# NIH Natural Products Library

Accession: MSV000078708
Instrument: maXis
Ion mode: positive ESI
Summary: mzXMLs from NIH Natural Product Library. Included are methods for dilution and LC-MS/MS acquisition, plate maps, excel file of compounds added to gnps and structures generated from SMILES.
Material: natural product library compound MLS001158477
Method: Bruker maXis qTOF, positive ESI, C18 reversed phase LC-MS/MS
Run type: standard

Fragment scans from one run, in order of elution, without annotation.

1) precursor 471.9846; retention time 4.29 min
112.0953 (I=5)
128.1070 (I=12)
165.0493 (I=5)
178.8605 (I=5)
232.1437 (I=4)
259.0766 (I=6)
259.1071 (I=6)
260.1477 (I=5)
272.0924 (I=52)
273.1046 (I=8)
288.0882 (I=15)
295.0516 (I=6)
302.1154 (I=5)
303.1118 (I=78)
304.1151 (I=8)
321.1208 (I=45)
322.1261 (I=10)
331.1084 (I=21)
333.1213 (I=7)
343.0553 (I=7)
344.0537 (I=5)
349.1181 (I=23)
350.1139 (I=6)
360.1318 (I=31)
388.1638 (I=100)
389.1703 (I=15)
397.1414 (I=5)
425.3084 (I=5)

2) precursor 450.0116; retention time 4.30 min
102.0946 (I=40)
122.9936 (I=41)
126.0562 (I=39)
127.0974 (I=42)
190.0341 (I=100)
191.0412 (I=36)
192.1823 (I=12)
198.9902 (I=46)
201.1156 (I=32)
215.9843 (I=39)
218.0255 (I=56)
225.1170 (I=34)
243.1018 (I=26)
243.9497 (I=27)
277.0087 (I=36)
277.0815 (I=13)
287.9026 (I=33)
301.1096 (I=37)
313.7766 (I=8)
320.9172 (I=37)
366.1782 (I=37)
373.2656 (I=41)
380.0056 (I=43)
392.9482 (I=25)
408.9804 (I=31)
424.0288 (I=38)
447.2887 (I=88)
448.3035 (I=46)

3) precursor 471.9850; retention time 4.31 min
128.1036 (I=9)
135.0812 (I=11)
148.0812 (I=12)
201.9180 (I=9)
205.8939 (I=10)
214.1310 (I=10)
259.0877 (I=25)
266.0099 (I=10)
270.0765 (I=9)
272.0913 (I=100)
273.0934 (I=18)
288.0877 (I=12)
289.0899 (I=10)
295.0528 (I=15)
303.1093 (I=74)
317.1219 (I=16)
321.1217 (I=63)
322.1297 (I=10)
323.1322 (I=10)
330.1281 (I=10)
331.1088 (I=16)
343.0536 (I=39)
344.0489 (I=27)
349.1190 (I=15)
360.1328 (I=24)
373.1503 (I=9)
388.1650 (I=87)
389.1655 (I=34)

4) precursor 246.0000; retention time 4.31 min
104.0522 (I=16)
105.0535 (I=16)
115.0562 (I=17)
126.0138 (I=13)
132.0428 (I=14)
133.0326 (I=16)
142.9462 (I=22)
149.0445 (I=20)
155.0321 (I=13)
156.0399 (I=22)
160.0322 (I=17)
160.1136 (I=16)
162.0229 (I=14)
170.0911 (I=14)
172.1126 (I=29)
173.1233 (I=16)
186.0923 (I=19)
188.0362 (I=29)
189.0359 (I=33)
200.0726 (I=15)
214.0494 (I=12)
216.0289 (I=100)
217.0298 (I=18)
218.0308 (I=13)
228.1709 (I=17)
231.0497 (I=61)
243.7788 (I=13)
244.2122 (I=32)

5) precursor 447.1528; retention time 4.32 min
102.0911 (I=57)
110.9540 (I=10)
146.0588 (I=18)
151.1194 (I=35)
160.2093 (I=16)
173.0736 (I=27)
185.0079 (I=34)
190.0335 (I=100)
191.0445 (I=27)
200.0107 (I=23)
227.0262 (I=9)
227.8486 (I=14)
256.9284 (I=36)
273.1039 (I=23)
298.1228 (I=36)
311.1276 (I=32)
313.3256 (I=21)
330.8512 (I=27)
353.0034 (I=41)
358.1675 (I=25)
359.1476 (I=24)
367.3522 (I=24)
369.1855 (I=24)
390.9112 (I=31)
392.9522 (I=23)
396.7013 (I=15)
442.1319 (I=9)
445.3349 (I=19)

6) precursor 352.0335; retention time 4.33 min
103.0562 (I=11)
105.0596 (I=13)
130.0356 (I=8)
130.0656 (I=100)
141.9960 (I=10)
144.0431 (I=22)
148.8623 (I=12)
152.1954 (I=10)
160.9154 (I=8)
176.9439 (I=9)
180.0810 (I=22)
181.0953 (I=9)
194.0907 (I=13)
195.0927 (I=68)
199.0689 (I=9)
206.0842 (I=13)
207.0905 (I=15)
208.0990 (I=26)
209.1085 (I=21)
210.1088 (I=8)
210.9422 (I=9)
212.9443 (I=12)
223.0940 (I=9)
235.0853 (I=8)
236.9382 (I=9)
265.9677 (I=8)
294.0338 (I=8)
334.8781 (I=10)

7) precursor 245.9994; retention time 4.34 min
104.0543 (I=14)
108.0405 (I=15)
113.9467 (I=19)
122.9649 (I=13)
132.0416 (I=28)
134.9864 (I=17)
150.9751 (I=11)
156.0374 (I=17)
157.0409 (I=13)
158.0916 (I=17)
158.1090 (I=20)
160.0355 (I=13)
170.0989 (I=17)
172.0307 (I=15)
172.1140 (I=17)
173.1177 (I=23)
184.0427 (I=19)
188.0356 (I=35)
194.9735 (I=19)
202.0651 (I=13)
203.8627 (I=19)
216.0303 (I=90)
217.0292 (I=17)
218.0278 (I=15)
228.1672 (I=23)
231.0520 (I=100)
232.0618 (I=13)
244.1954 (I=13)

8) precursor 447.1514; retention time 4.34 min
146.0516 (I=38)
162.0358 (I=30)
167.0960 (I=35)
176.8936 (I=33)
189.9511 (I=45)
189.9978 (I=33)
190.0303 (I=100)
190.0746 (I=33)
215.1165 (I=20)
216.9711 (I=42)
242.0913 (I=28)
261.1116 (I=27)
265.0240 (I=36)
273.0710 (I=34)
290.7768 (I=23)
291.1163 (I=36)
307.0128 (I=33)
324.9116 (I=31)
344.9355 (I=33)
375.1560 (I=32)
376.9004 (I=26)
387.2092 (I=31)
395.1884 (I=36)
445.2139 (I=27)
445.2677 (I=23)

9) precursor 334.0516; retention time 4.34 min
154.9999 (I=15)
156.0697 (I=14)
169.1217 (I=15)
170.1015 (I=21)
185.0701 (I=30)
191.0582 (I=19)
199.0829 (I=15)
203.0652 (I=19)
205.0768 (I=24)
218.0895 (I=20)
219.0921 (I=31)
228.1101 (I=18)
229.9564 (I=20)
231.0563 (I=23)
233.1071 (I=100)
234.1129 (I=14)
240.9685 (I=18)
270.1451 (I=22)
271.1012 (I=18)
273.0973 (I=21)
273.1499 (I=23)
277.0981 (I=22)
290.1716 (I=17)
290.1840 (I=22)
316.1502 (I=16)
327.8821 (I=17)

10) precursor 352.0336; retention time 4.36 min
103.0422 (I=23)
105.0759 (I=21)
117.0523 (I=27)
128.1113 (I=20)
130.0630 (I=100)
131.0698 (I=27)
144.0459 (I=27)
168.8888 (I=32)
180.0770 (I=48)
192.0939 (I=32)
195.0927 (I=63)
195.1290 (I=29)
196.1005 (I=30)
206.0840 (I=18)
206.9117 (I=20)
207.1017 (I=32)
207.9896 (I=34)
208.0978 (I=56)
209.1033 (I=29)
212.9413 (I=26)
214.9120 (I=30)
221.0651 (I=26)
235.0960 (I=32)
249.0649 (I=20)
260.8993 (I=23)
281.8926 (I=27)
310.0996 (I=26)
319.0870 (I=27)

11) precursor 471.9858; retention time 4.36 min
105.0738 (I=12)
135.0811 (I=11)
159.1227 (I=11)
229.0699 (I=11)
232.1022 (I=12)
239.0586 (I=21)
240.0603 (I=10)
250.9720 (I=11)
251.0729 (I=10)
251.9756 (I=11)
259.1117 (I=10)
272.0954 (I=22)
299.0821 (I=9)
300.0777 (I=9)
302.0979 (I=13)
303.1132 (I=30)
304.1187 (I=14)
321.1267 (I=42)
322.1258 (I=11)
323.1097 (I=33)
330.1237 (I=12)
331.1004 (I=18)
344.1559 (I=11)
349.1131 (I=24)
371.0500 (I=10)
388.1654 (I=100)
388.3574 (I=11)
390.1586 (I=11)

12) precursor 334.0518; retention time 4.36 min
144.0452 (I=35)
157.8924 (I=34)
163.0812 (I=35)
172.9975 (I=33)
176.0791 (I=42)
177.0762 (I=27)
185.0727 (I=24)
185.7801 (I=27)
187.0682 (I=45)
190.0717 (I=30)
190.9618 (I=31)
203.0570 (I=100)
205.0750 (I=29)
206.0938 (I=29)
219.0949 (I=33)
220.0779 (I=43)
224.1236 (I=36)
233.1041 (I=73)
240.1071 (I=66)
245.1042 (I=30)
255.1257 (I=31)
265.0725 (I=28)
288.1560 (I=27)
290.1721 (I=50)
290.9192 (I=28)
292.9187 (I=27)
314.2103 (I=39)
321.9875 (I=31)

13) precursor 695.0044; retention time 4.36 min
107.9680 (I=31)
112.0742 (I=36)
135.0002 (I=45)
139.8765 (I=52)
155.0246 (I=45)
158.0450 (I=35)
176.0659 (I=29)
201.0054 (I=40)
210.0558 (I=31)
258.0584 (I=100)
263.1431 (I=55)
288.9164 (I=31)
294.8259 (I=37)
298.8928 (I=33)
341.1018 (I=30)
347.2495 (I=32)
362.6523 (I=43)
405.0912 (I=31)
406.1114 (I=36)
413.2699 (I=32)
414.0471 (I=31)
443.0025 (I=42)
447.8667 (I=37)
503.0228 (I=37)
578.7871 (I=48)
631.2260 (I=31)
631.2601 (I=38)
632.2332 (I=35)

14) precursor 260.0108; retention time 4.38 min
101.9515 (I=24)
128.0572 (I=21)
129.9992 (I=22)
132.9063 (I=21)
150.9750 (I=23)
156.0487 (I=34)
157.0508 (I=15)
160.0757 (I=16)
163.0176 (I=22)
172.0381 (I=15)
173.0525 (I=20)
177.0418 (I=24)
184.0430 (I=75)
187.0736 (I=21)
198.0563 (I=18)
198.8498 (I=19)
198.9200 (I=20)
199.0575 (I=44)
201.0447 (I=17)
202.0447 (I=24)
203.0564 (I=14)
216.0624 (I=19)
216.9329 (I=17)
227.0587 (I=100)
229.0759 (I=16)
230.0348 (I=24)
231.0502 (I=22)
244.0652 (I=18)

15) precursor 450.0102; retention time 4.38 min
190.0333 (I=100)
190.9013 (I=10)
191.0368 (I=31)
191.0691 (I=23)
192.0274 (I=27)
208.9350 (I=22)
236.1728 (I=22)
272.0883 (I=21)
300.8608 (I=25)
309.1121 (I=19)
314.8738 (I=25)
323.2351 (I=30)
339.0977 (I=29)
377.2326 (I=27)
382.1656 (I=20)
405.2175 (I=20)
447.2854 (I=28)
448.2837 (I=27)

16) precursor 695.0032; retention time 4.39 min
155.0072 (I=27)
184.1128 (I=23)
210.0561 (I=100)
211.0548 (I=46)
258.0626 (I=36)
263.1279 (I=31)
274.0563 (I=50)
276.0520 (I=29)
278.2122 (I=25)
347.9545 (I=24)
350.9010 (I=27)
357.0909 (I=22)
357.8434 (I=25)
360.0644 (I=30)
411.1323 (I=26)
434.1040 (I=26)
461.7243 (I=30)
461.8055 (I=29)
461.9852 (I=24)
472.5340 (I=34)
493.0559 (I=24)
523.8159 (I=28)
528.1201 (I=27)
557.7228 (I=27)
572.7840 (I=27)
632.2126 (I=28)
648.3552 (I=24)
693.2467 (I=25)

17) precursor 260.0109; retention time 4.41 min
97.9975 (I=23)
101.0372 (I=16)
118.0655 (I=16)
118.9657 (I=16)
134.8268 (I=19)
136.0776 (I=17)
143.0717 (I=18)
156.0444 (I=41)
160.0379 (I=18)
170.0573 (I=19)
172.0373 (I=18)
184.0394 (I=25)
198.0535 (I=29)
199.0624 (I=40)
200.0647 (I=25)
200.0838 (I=22)
201.1070 (I=19)
202.0486 (I=36)
205.0522 (I=16)
212.0390 (I=18)
216.0671 (I=43)
218.0659 (I=21)
223.0285 (I=17)
227.0577 (I=100)
230.0374 (I=33)
232.0556 (I=16)
244.0647 (I=18)
245.0575 (I=18)

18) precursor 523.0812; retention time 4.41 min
96.0801 (I=27)
125.0844 (I=35)
132.9912 (I=26)
155.0172 (I=28)
166.0248 (I=29)
167.1448 (I=26)
207.8260 (I=29)
225.1597 (I=56)
241.1552 (I=62)
258.0620 (I=35)
266.3118 (I=38)
267.0691 (I=24)
291.0109 (I=30)
295.1130 (I=35)
310.0891 (I=26)
332.8814 (I=24)
357.3391 (I=24)
363.0579 (I=24)
374.9977 (I=35)
406.1074 (I=23)
422.1611 (I=100)
423.1520 (I=43)
434.1497 (I=27)
451.9447 (I=26)
454.9325 (I=30)
485.3085 (I=29)
494.8739 (I=31)
521.3363 (I=24)

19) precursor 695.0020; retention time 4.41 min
107.9680 (I=40)
112.0765 (I=42)
155.0221 (I=30)
210.0553 (I=100)
218.0013 (I=26)
263.1472 (I=27)
263.8491 (I=26)
274.0649 (I=36)
290.8581 (I=29)
295.0925 (I=28)
312.9098 (I=27)
317.8971 (I=40)
357.0946 (I=24)
358.0807 (I=29)
372.1626 (I=36)
413.2578 (I=36)
418.8397 (I=33)
418.9048 (I=30)
435.8225 (I=35)
450.1229 (I=41)
461.3010 (I=32)
476.1404 (I=30)
477.8618 (I=30)
584.2007 (I=33)
595.0357 (I=27)
601.2906 (I=33)
632.2598 (I=27)
656.3666 (I=26)

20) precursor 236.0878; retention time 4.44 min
128.1024 (I=63)
139.9754 (I=74)
145.1582 (I=100)
154.0869 (I=80)
159.0500 (I=22)
165.9762 (I=85)
168.9561 (I=54)
174.0542 (I=94)
180.8035 (I=91)
218.8897 (I=69)
220.0691 (I=63)
229.0767 (I=100)
230.0802 (I=74)

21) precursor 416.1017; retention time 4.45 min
117.0656 (I=23)
130.0658 (I=100)
143.0748 (I=23)
144.0424 (I=23)
151.0094 (I=22)
158.0903 (I=22)
167.0756 (I=27)
170.0990 (I=22)
172.0801 (I=24)
177.0923 (I=21)
198.0202 (I=23)
199.1168 (I=23)
200.1074 (I=21)
200.8844 (I=33)
204.9043 (I=28)
236.1578 (I=24)
253.0069 (I=23)
259.1231 (I=68)
260.1351 (I=24)
263.0482 (I=22)
271.1079 (I=24)
275.1042 (I=22)
287.1165 (I=21)
299.1238 (I=27)
301.1478 (I=34)
331.1462 (I=22)
338.7240 (I=21)
343.1712 (I=27)

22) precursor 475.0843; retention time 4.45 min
100.0753 (I=31)
162.0562 (I=37)
199.1364 (I=36)
204.0619 (I=37)
213.0142 (I=33)
230.0804 (I=36)
231.0051 (I=37)
231.1080 (I=30)
258.0815 (I=37)
259.0896 (I=42)
260.0828 (I=44)
271.0883 (I=38)
272.0939 (I=38)
274.9919 (I=42)
288.0912 (I=59)
303.1129 (I=63)
304.1196 (I=87)
306.1304 (I=42)
317.9366 (I=35)
321.1183 (I=63)
322.1487 (I=31)
331.1201 (I=35)
349.1216 (I=69)
360.1274 (I=34)
361.1421 (I=30)
369.9778 (I=30)
388.1633 (I=100)
389.1790 (I=62)

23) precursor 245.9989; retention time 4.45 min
95.0859 (I=44)
104.0462 (I=28)
107.0849 (I=22)
119.0093 (I=13)
125.0483 (I=20)
132.0433 (I=33)
156.0465 (I=32)
172.1167 (I=33)
180.1646 (I=22)
184.0401 (I=25)
185.0405 (I=30)
188.0342 (I=100)
190.1488 (I=25)
212.0364 (I=27)
213.0432 (I=26)
215.8880 (I=39)
216.0295 (I=63)
217.0299 (I=24)
224.9082 (I=10)
228.1193 (I=11)
230.0502 (I=22)
230.7783 (I=12)
231.0525 (I=83)
231.0868 (I=22)
232.0485 (I=33)

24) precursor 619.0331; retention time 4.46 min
112.0769 (I=30)
155.0124 (I=25)
163.1271 (I=26)
210.0587 (I=22)
228.0081 (I=23)
236.0538 (I=19)
258.0616 (I=100)
259.0645 (I=23)
263.1376 (I=42)
264.1469 (I=32)
272.8903 (I=27)
287.0187 (I=19)
305.1432 (I=17)
313.0863 (I=18)
317.0394 (I=22)
334.1605 (I=25)
334.1805 (I=27)
335.1917 (I=25)
344.1600 (I=22)
360.1027 (I=19)
401.7838 (I=24)
415.1864 (I=23)
416.9158 (I=30)
422.1624 (I=37)
465.3801 (I=22)
467.8392 (I=18)
485.3355 (I=27)
515.8167 (I=19)

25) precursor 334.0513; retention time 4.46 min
135.0443 (I=29)
136.0569 (I=27)
149.0519 (I=28)
173.0423 (I=34)
179.0071 (I=22)
203.2240 (I=13)
204.0653 (I=36)
205.0773 (I=50)
206.0826 (I=19)
217.2528 (I=16)
218.0486 (I=24)
218.0809 (I=40)
219.0931 (I=42)
223.1001 (I=34)
233.1064 (I=100)
234.1191 (I=32)
240.0304 (I=46)
261.1215 (I=31)
274.1444 (I=40)
288.1548 (I=38)
290.1698 (I=48)
291.1674 (I=19)
298.0783 (I=30)
316.1399 (I=37)
331.2136 (I=40)

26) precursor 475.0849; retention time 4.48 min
123.0291 (I=22)
158.9524 (I=25)
175.0800 (I=25)
239.0663 (I=29)
259.0880 (I=27)
266.1661 (I=30)
272.0921 (I=41)
273.1049 (I=44)
275.8707 (I=25)
288.0854 (I=24)
297.1754 (I=24)
303.1062 (I=24)
303.1788 (I=30)
304.1119 (I=23)
321.1158 (I=100)
331.1100 (I=29)
334.1105 (I=22)
347.1278 (I=23)
350.1181 (I=32)
359.2461 (I=27)
360.1502 (I=37)
362.1415 (I=27)
388.0601 (I=23)
388.1603 (I=64)
388.1945 (I=23)
388.2209 (I=27)
389.1629 (I=50)
431.1120 (I=22)

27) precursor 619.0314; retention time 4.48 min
110.0691 (I=20)
112.0786 (I=21)
125.0996 (I=22)
134.9983 (I=27)
147.8129 (I=19)
153.0586 (I=20)
155.0150 (I=27)
157.0087 (I=23)
184.0349 (I=19)
185.0460 (I=27)
207.0696 (I=20)
254.1385 (I=27)
255.0785 (I=19)
258.0596 (I=100)
263.1394 (I=18)
264.1360 (I=39)
288.1394 (I=21)
316.1613 (I=29)
317.1500 (I=20)
325.1314 (I=20)
334.1869 (I=23)
357.0904 (I=28)
360.8360 (I=18)
362.1074 (I=23)
373.1661 (I=21)
394.8646 (I=18)
494.7731 (I=19)
510.1552 (I=20)

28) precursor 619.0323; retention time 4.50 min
112.0744 (I=44)
112.0912 (I=14)
113.0605 (I=15)
113.0795 (I=17)
128.9509 (I=16)
154.0945 (I=15)
155.0133 (I=28)
167.0962 (I=18)
210.0671 (I=16)
258.0637 (I=100)
259.0679 (I=14)
259.1025 (I=22)
261.0572 (I=17)
263.1367 (I=47)
264.1385 (I=19)
265.1474 (I=16)
280.0782 (I=14)
288.1393 (I=18)
305.1607 (I=19)
312.0764 (I=16)
317.1418 (I=14)
318.1283 (I=14)
344.1638 (I=15)
356.8884 (I=16)
365.0331 (I=14)
379.0677 (I=14)
474.8392 (I=16)
616.3732 (I=14)

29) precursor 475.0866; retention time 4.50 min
128.1025 (I=22)
130.1061 (I=20)
136.9731 (I=20)
150.9165 (I=29)
210.0559 (I=16)
228.1253 (I=15)
255.7273 (I=20)
270.0829 (I=22)
271.0916 (I=16)
272.0938 (I=32)
303.1141 (I=68)
304.1135 (I=35)
305.1329 (I=17)
306.1384 (I=15)
314.0026 (I=19)
321.1302 (I=45)
322.1165 (I=15)
331.1046 (I=35)
332.1141 (I=24)
344.1453 (I=17)
349.1230 (I=17)
350.1392 (I=20)
359.2007 (I=17)
360.1316 (I=18)
372.1440 (I=16)
388.1571 (I=100)
396.8483 (I=21)
473.2575 (I=15)

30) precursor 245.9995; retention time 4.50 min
97.9898 (I=13)
101.9516 (I=14)
107.0873 (I=17)
121.0502 (I=15)
129.0662 (I=12)
132.0520 (I=17)
133.0327 (I=13)
147.0999 (I=8)
165.9764 (I=7)
174.0544 (I=9)
188.0268 (I=32)
188.0486 (I=15)
202.0426 (I=15)
216.0289 (I=100)
216.1015 (I=4)
217.0945 (I=16)
228.8323 (I=8)
231.0507 (I=42)
232.0499 (I=12)

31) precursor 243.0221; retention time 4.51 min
105.9428 (I=34)
107.0828 (I=46)
114.9539 (I=35)
117.8527 (I=5)
128.1138 (I=62)
132.9180 (I=34)
138.9887 (I=36)
153.1029 (I=42)
156.0425 (I=45)
163.1501 (I=46)
167.0550 (I=40)
170.0913 (I=43)
187.8751 (I=45)
188.0305 (I=43)
216.0280 (I=15)
231.0545 (I=100)
235.0886 (I=32)

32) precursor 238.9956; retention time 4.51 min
100.0734 (I=80)
102.0903 (I=78)
105.0311 (I=83)
128.1115 (I=100)
129.0684 (I=27)
138.9743 (I=33)
145.0241 (I=83)
152.0617 (I=52)
172.2107 (I=72)
178.0790 (I=57)
183.0856 (I=85)
210.0617 (I=63)
216.0927 (I=83)
217.0798 (I=57)
229.0431 (I=50)
229.0913 (I=58)
230.0804 (I=55)
237.1683 (I=63)

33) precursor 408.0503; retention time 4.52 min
138.1308 (I=49)
176.0951 (I=59)
178.1293 (I=57)
178.1479 (I=44)
179.1321 (I=67)
190.1185 (I=71)
234.0520 (I=46)
248.0766 (I=62)
266.0294 (I=71)
268.8741 (I=65)
271.9079 (I=8)
284.7470 (I=75)
292.0611 (I=94)
295.1303 (I=71)
295.1987 (I=65)
300.1537 (I=57)
309.9281 (I=16)
316.0370 (I=100)
321.9948 (I=81)
359.2494 (I=57)

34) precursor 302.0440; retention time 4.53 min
107.0889 (I=13)
109.0877 (I=12)
116.0211 (I=15)
116.0554 (I=14)
128.0438 (I=11)
136.1102 (I=12)
138.1238 (I=12)
139.1267 (I=16)
141.0513 (I=13)
142.0624 (I=12)
144.0787 (I=13)
172.0748 (I=9)
185.0487 (I=52)
186.0604 (I=12)
200.0707 (I=66)
201.0704 (I=10)
210.0788 (I=10)
211.2661 (I=11)
213.0429 (I=36)
215.0289 (I=8)
219.7710 (I=11)
227.0592 (I=15)
228.0647 (I=100)
229.0619 (I=20)
230.0772 (I=14)
247.0807 (I=11)
255.0718 (I=12)
283.0472 (I=12)

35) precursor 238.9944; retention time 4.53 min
100.0762 (I=57)
105.0351 (I=51)
121.0275 (I=69)
128.1102 (I=100)
129.1113 (I=24)
161.0316 (I=35)
166.1301 (I=46)
176.9280 (I=52)
177.0710 (I=82)
190.0664 (I=48)
204.0674 (I=47)
211.0766 (I=28)
222.1259 (I=17)
225.0782 (I=31)
229.0745 (I=45)
232.0709 (I=43)
238.9922 (I=41)

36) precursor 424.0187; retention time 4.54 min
105.0310 (I=50)
119.0852 (I=38)
130.0606 (I=50)
138.1261 (I=41)
178.8446 (I=41)
210.1567 (I=44)
213.0634 (I=41)
231.0957 (I=51)
242.9964 (I=41)
253.0384 (I=41)
269.0112 (I=46)
271.0315 (I=100)
276.9590 (I=43)
287.0259 (I=72)
288.0748 (I=46)
289.0417 (I=71)
305.0333 (I=42)
306.0396 (I=88)
314.1032 (I=54)
328.1128 (I=52)
333.1068 (I=45)
340.1947 (I=42)
340.2975 (I=39)
356.0726 (I=41)
368.1749 (I=42)
369.1970 (I=44)
394.0182 (I=41)
406.1277 (I=57)

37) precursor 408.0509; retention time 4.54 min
107.0612 (I=74)
135.0528 (I=88)
148.9667 (I=74)
171.1361 (I=64)
175.0244 (I=64)
191.0313 (I=100)
191.0774 (I=76)
211.1503 (I=69)
212.8862 (I=72)
214.2124 (I=86)
243.8906 (I=71)
248.0922 (I=67)
259.0221 (I=59)
272.0884 (I=84)
275.0148 (I=64)
277.0252 (I=71)
287.0117 (I=62)
305.0421 (I=59)
306.0580 (I=67)
314.1081 (I=71)
317.0603 (I=62)
348.0326 (I=76)
353.1042 (I=62)
357.7005 (I=81)
362.4288 (I=62)
363.1073 (I=62)
369.8970 (I=71)
394.2156 (I=71)

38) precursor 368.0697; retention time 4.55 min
108.0963 (I=42)
109.0856 (I=30)
117.0680 (I=100)
122.0990 (I=34)
126.9449 (I=50)
130.0605 (I=41)
134.0952 (I=37)
136.1077 (I=81)
137.1168 (I=42)
138.1312 (I=55)
145.0598 (I=71)
147.0852 (I=39)
150.1243 (I=71)
151.1328 (I=41)
155.0519 (I=41)
164.1606 (I=50)
178.1292 (I=93)
179.1301 (I=77)
190.0553 (I=34)
202.0679 (I=34)
203.0710 (I=61)
204.0755 (I=38)
238.1682 (I=30)
248.0891 (I=39)
266.1982 (I=56)
274.8993 (I=26)
305.0212 (I=33)
339.1968 (I=40)

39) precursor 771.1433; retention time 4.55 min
121.0994 (I=9)
138.1267 (I=10)
179.1298 (I=16)
248.0874 (I=4)
249.0940 (I=5)
340.1881 (I=7)
368.1837 (I=100)
369.1872 (I=27)
386.1943 (I=17)
387.1983 (I=5)

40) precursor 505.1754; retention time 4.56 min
121.1004 (I=50)
137.8782 (I=46)
150.1249 (I=34)
150.8283 (I=36)
151.1267 (I=28)
163.0329 (I=31)
174.0463 (I=36)
196.8817 (I=25)
222.0250 (I=24)
224.8721 (I=33)
239.8975 (I=28)
252.0800 (I=27)
259.0958 (I=30)
261.0923 (I=29)
275.1765 (I=27)
334.1318 (I=27)
352.0840 (I=32)
360.8581 (I=25)
385.1167 (I=31)
387.1582 (I=29)
406.6732 (I=28)
408.1797 (I=100)
409.1819 (I=76)
419.0312 (I=27)
424.1230 (I=31)
430.7394 (I=29)
432.4057 (I=27)
447.4962 (I=31)

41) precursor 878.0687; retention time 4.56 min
107.9670 (I=10)
227.7855 (I=4)
307.3651 (I=5)
314.1504 (I=4)
408.1772 (I=100)
409.1826 (I=16)
426.1825 (I=5)
430.1550 (I=4)
449.2030 (I=4)
459.0895 (I=5)
464.4612 (I=5)
484.3621 (I=4)
493.1557 (I=53)
493.2505 (I=5)
494.1542 (I=12)
495.1677 (I=8)
543.3541 (I=4)
601.5349 (I=4)
648.9586 (I=5)
666.2858 (I=6)
684.7472 (I=5)

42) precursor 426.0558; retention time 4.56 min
100.9912 (I=50)
110.1086 (I=47)
137.1188 (I=44)
138.1249 (I=63)
150.1266 (I=80)
179.1292 (I=100)
197.9948 (I=43)
203.0700 (I=79)
204.0133 (I=59)
206.9948 (I=42)
230.9897 (I=42)
235.0730 (I=47)
253.0165 (I=42)
259.0285 (I=42)
260.0621 (I=49)
268.1468 (I=53)
269.0129 (I=43)
272.0200 (I=49)
281.0316 (I=42)
287.0181 (I=99)
305.0367 (I=49)
306.0336 (I=46)
314.1010 (I=44)
368.1857 (I=68)
369.1778 (I=53)
408.1825 (I=59)
409.1836 (I=47)
424.1342 (I=64)

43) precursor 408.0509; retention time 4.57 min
135.0560 (I=43)
137.1221 (I=46)
168.0261 (I=61)
176.1004 (I=74)
177.9142 (I=44)
191.0417 (I=52)
198.0312 (I=68)
203.0704 (I=52)
212.9798 (I=56)
229.7935 (I=48)
241.0179 (I=43)
248.0045 (I=43)
249.1027 (I=46)
250.0051 (I=61)
271.0315 (I=80)
271.0586 (I=45)
272.0327 (I=46)
287.0206 (I=100)
307.0338 (I=45)
307.0582 (I=61)
353.1044 (I=54)
365.3028 (I=65)
368.1881 (I=65)
372.9196 (I=57)
387.1662 (I=62)
389.9438 (I=44)
390.1639 (I=63)
405.2217 (I=44)

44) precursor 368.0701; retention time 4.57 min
108.0808 (I=61)
109.1023 (I=40)
109.8624 (I=26)
111.9500 (I=37)
117.0684 (I=33)
118.0731 (I=26)
134.0930 (I=31)
135.0465 (I=31)
136.1115 (I=86)
137.1213 (I=56)
138.1238 (I=33)
145.0623 (I=28)
149.9765 (I=29)
150.0887 (I=67)
150.1243 (I=100)
151.1326 (I=36)
157.0983 (I=35)
164.1037 (I=33)
171.1284 (I=31)
175.0776 (I=56)
177.0763 (I=26)
179.1277 (I=82)
191.0720 (I=29)
193.0717 (I=29)
203.0735 (I=41)
204.0731 (I=30)
231.0685 (I=28)
321.0206 (I=29)

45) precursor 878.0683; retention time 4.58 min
107.9670 (I=25)
135.0026 (I=5)
269.7266 (I=4)
275.0347 (I=4)
275.0800 (I=5)
276.0258 (I=4)
279.7449 (I=5)
331.1083 (I=4)
399.0117 (I=5)
408.1035 (I=6)
408.1754 (I=100)
409.0327 (I=5)
409.1781 (I=35)
410.1705 (I=8)
410.1983 (I=5)
424.1562 (I=5)
426.1876 (I=12)
427.1983 (I=5)
430.1555 (I=6)
446.1333 (I=4)
493.1533 (I=87)
494.1491 (I=13)
495.1540 (I=10)
497.2074 (I=7)
520.6824 (I=6)
582.0672 (I=5)
598.2690 (I=5)
632.7507 (I=5)

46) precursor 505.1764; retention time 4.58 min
140.0838 (I=63)
177.1081 (I=54)
179.1321 (I=61)
204.0703 (I=59)
231.0654 (I=49)
241.8189 (I=51)
253.0384 (I=44)
258.0685 (I=55)
269.0113 (I=50)
303.0675 (I=54)
303.1116 (I=87)
311.1276 (I=44)
334.0664 (I=51)
347.1013 (I=51)
353.8228 (I=51)
364.1473 (I=72)
364.9986 (I=65)
387.1114 (I=43)
404.0047 (I=50)
408.1775 (I=55)
409.1573 (I=46)
410.1969 (I=100)
429.2827 (I=48)
439.1614 (I=61)
464.4485 (I=57)
478.1667 (I=44)
489.1704 (I=60)
500.4864 (I=49)

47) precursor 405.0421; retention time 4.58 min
109.0919 (I=60)
110.0961 (I=57)
120.0994 (I=68)
127.0099 (I=55)
137.1195 (I=77)
144.9400 (I=52)
150.1036 (I=51)
150.1336 (I=57)
154.1042 (I=63)
160.8372 (I=71)
166.1173 (I=53)
176.0992 (I=75)
179.1334 (I=63)
192.0388 (I=63)
202.1201 (I=60)
203.0650 (I=57)
213.9970 (I=61)
242.0201 (I=73)
270.0143 (I=52)
305.0352 (I=61)
307.0501 (I=100)
318.0251 (I=51)
318.1032 (I=64)
328.0948 (I=56)
331.2061 (I=59)
333.7791 (I=55)
361.2780 (I=56)
368.1725 (I=61)

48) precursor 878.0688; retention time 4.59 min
107.9671 (I=24)
136.0754 (I=5)
200.1037 (I=5)
236.1639 (I=5)
275.0216 (I=4)
311.9427 (I=6)
335.0932 (I=6)
335.1515 (I=4)
373.0390 (I=9)
382.0377 (I=4)
406.1119 (I=4)
408.1771 (I=100)
409.1807 (I=45)
410.1953 (I=6)
427.2030 (I=5)
483.6532 (I=4)
490.1308 (I=7)
492.1553 (I=5)
493.1575 (I=58)
493.2100 (I=6)
494.1571 (I=14)
495.1665 (I=7)
536.3995 (I=5)
645.7083 (I=6)
740.2155 (I=4)

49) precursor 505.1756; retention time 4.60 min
136.1056 (I=37)
138.1379 (I=55)
158.0752 (I=38)
170.7928 (I=45)
179.1322 (I=47)
232.0862 (I=39)
261.0925 (I=40)
268.8547 (I=40)
273.0415 (I=39)
296.0167 (I=42)
303.1105 (I=76)
319.1123 (I=47)
320.0623 (I=44)
330.1241 (I=54)
331.1132 (I=48)
334.9657 (I=42)
357.3546 (I=44)
368.1843 (I=89)
368.2456 (I=41)
369.1799 (I=42)
404.1570 (I=66)
408.1762 (I=100)
409.1752 (I=74)
417.0295 (I=47)
420.1487 (I=44)
450.8035 (I=39)
463.1543 (I=44)
487.0381 (I=43)

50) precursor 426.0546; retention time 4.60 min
121.0986 (I=71)
136.1150 (I=40)
139.1345 (I=37)
150.1224 (I=66)
175.0904 (I=40)
179.1300 (I=40)
201.0734 (I=39)
204.0675 (I=37)
222.0727 (I=39)
269.0044 (I=60)
271.0261 (I=100)
283.0704 (I=43)
287.0209 (I=52)
288.0210 (I=83)
289.0302 (I=52)
297.0826 (I=38)
305.0277 (I=42)
305.1119 (I=37)
305.7696 (I=42)
307.0556 (I=44)
328.1001 (I=75)
333.1141 (I=40)
368.1759 (I=84)
369.1803 (I=40)
387.1642 (I=81)
400.0622 (I=42)
408.1881 (I=41)
424.1408 (I=75)

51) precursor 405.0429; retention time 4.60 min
103.0316 (I=63)
138.1215 (I=66)
139.0188 (I=69)
141.0017 (I=63)
177.0208 (I=75)
178.1188 (I=58)
203.0708 (I=100)
205.0866 (I=57)
206.0683 (I=72)
214.0874 (I=55)
231.0656 (I=54)
231.2350 (I=69)
245.0796 (I=66)
250.0996 (I=60)
260.0708 (I=89)
271.0325 (I=55)
277.0459 (I=57)
285.0226 (I=86)
287.0195 (I=65)
292.9054 (I=78)
303.1031 (I=62)
305.0341 (I=65)
323.0351 (I=63)
323.2283 (I=82)
331.9129 (I=63)
341.2221 (I=60)
368.2227 (I=60)
389.1937 (I=77)
